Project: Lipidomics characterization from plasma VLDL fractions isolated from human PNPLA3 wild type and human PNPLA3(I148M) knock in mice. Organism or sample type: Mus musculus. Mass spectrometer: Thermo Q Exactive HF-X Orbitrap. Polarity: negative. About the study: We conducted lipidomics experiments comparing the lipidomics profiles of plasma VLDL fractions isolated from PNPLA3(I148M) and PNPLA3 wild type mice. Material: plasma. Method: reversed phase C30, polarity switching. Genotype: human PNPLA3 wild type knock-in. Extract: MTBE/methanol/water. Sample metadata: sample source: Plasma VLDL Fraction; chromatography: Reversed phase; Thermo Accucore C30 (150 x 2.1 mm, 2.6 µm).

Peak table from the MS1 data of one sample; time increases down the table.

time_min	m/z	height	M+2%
23.81	510.8826	9.7e4	-
23.81	375.1642	8.3e4	-
23.81	303.1318	5.8e4	-
23.83	276.1037	1.1e5	-
23.83	323.0363	8.7e4	-
23.83	494.8533	8.4e4	-
23.86	578.8701	1.2e5	-
23.86	378.9186	1.0e5	-
23.87	229.9159	1.0e5	-
23.87	208.0493	8.6e4	-
23.87	390.8705	8.5e4	-
23.87	840.9454	8.0e4	-
23.87	267.0105	7.9e4	-
23.89	352.8544	2.0e5	-
23.89	498.7853	1.7e5	-
23.90	426.9852	1.2e5	-
23.92	597.5458	2.0e5	-
23.92	579.5730	1.3e5	-
23.92	736.5862	1.2e5	-
23.92	229.9375	1.1e5	-
23.92	544.9671	1.1e5	-
23.92	439.8891	9.6e4	-
23.93	249.2193	1.0e5	-
23.93	344.0911	9.7e4	-
23.93	221.1544	9.2e4	-
23.93	727.6006	8.3e4	-
23.93	707.6944	8.2e4	-
23.93	315.1425	7.7e4	-
23.93	215.1282	7.0e4	-
23.94	456.8980	1.1e5	-
23.94	556.8707	9.0e4	-
23.96	325.1846	2.0e5	-
23.97	401.9256	1.0e5	-
23.97	400.1091	9.7e4	-
23.97	454.4355	9.0e4	-
23.97	506.8725	8.4e4	-
23.99	440.4196	1.2e5	-
23.99	225.8970	9.2e4	-
24.00	313.0466	1.0e5	-
24.00	384.0837	9.0e4	-
24.02	253.0892	1.0e5	-
24.02	508.8937	9.7e4	-
24.02	301.5236	9.1e4	-
24.03	891.8748	1.5e5	-
24.03	702.5884	1.5e5	-
24.03	362.8761	1.4e5	-
24.03	681.6403	1.1e5	-
24.03	427.1564	1.1e5	-
24.03	269.1402	1.0e5	-
24.05	250.1604	9.8e4	-
24.05	246.1212	9.5e4	-
24.05	521.9146	8.5e4	-
24.05	346.8720	8.0e4	-
24.05	247.7945	7.3e4	-
24.06	588.8357	8.0e4	-
24.08	200.9191	1.1e5	-
24.08	315.0820	1.1e5	-
24.08	331.1130	9.5e4	-
24.08	365.1350	8.3e4	-
24.09	498.7856	1.8e5	-
24.09	358.0872	1.0e5	-
24.09	249.1498	1.0e5	-
24.09	315.1035	9.3e4	-
24.09	276.1037	8.0e4	-
24.09	584.8407	8.0e4	-
24.10	248.8286	1.2e5	-
24.10	304.1267	1.1e5	-
24.10	239.1293	1.1e5	-
24.10	763.6052	8.8e4	-
24.10	215.1284	8.7e4	-
24.10	237.0878	7.3e4	-
24.12	585.5349	1.1e5	-
24.12	339.2004	5.7e4	-
24.13	248.9368	1.8e5	-
24.13	317.9657	1.2e5	-
24.13	466.9449	1.0e5	-
24.13	315.1424	8.3e4	-
24.15	539.5055	1.3e5	-
24.15	538.5298	7.7e4	-
24.15	342.0533	7.3e4	-
24.16	471.4047	2.0e5	-
24.16	250.9643	1.2e5	-
24.16	572.8877	1.2e5	-
24.16	375.1643	9.2e4	-
24.16	385.1348	8.2e4	-
24.16	345.9832	8.2e4	-
24.18	371.9016	1.3e5	-
24.18	736.5865	1.2e5	-
24.18	264.9344	1.1e5	-
24.19	472.9117	9.6e4	-
24.19	229.1082	6.4e4	-
24.21	719.5872	1.2e5	-
24.21	426.9853	1.1e5	-
24.21	765.7348	9.2e4	-
24.21	920.9080	8.2e4	-
24.21	241.1445	8.2e4	-
24.22	598.5489	1.2e5	-
24.22	247.0941	9.8e4	-
24.24	265.1478	9.5e4	-
24.25	570.8904	8.8e4	-
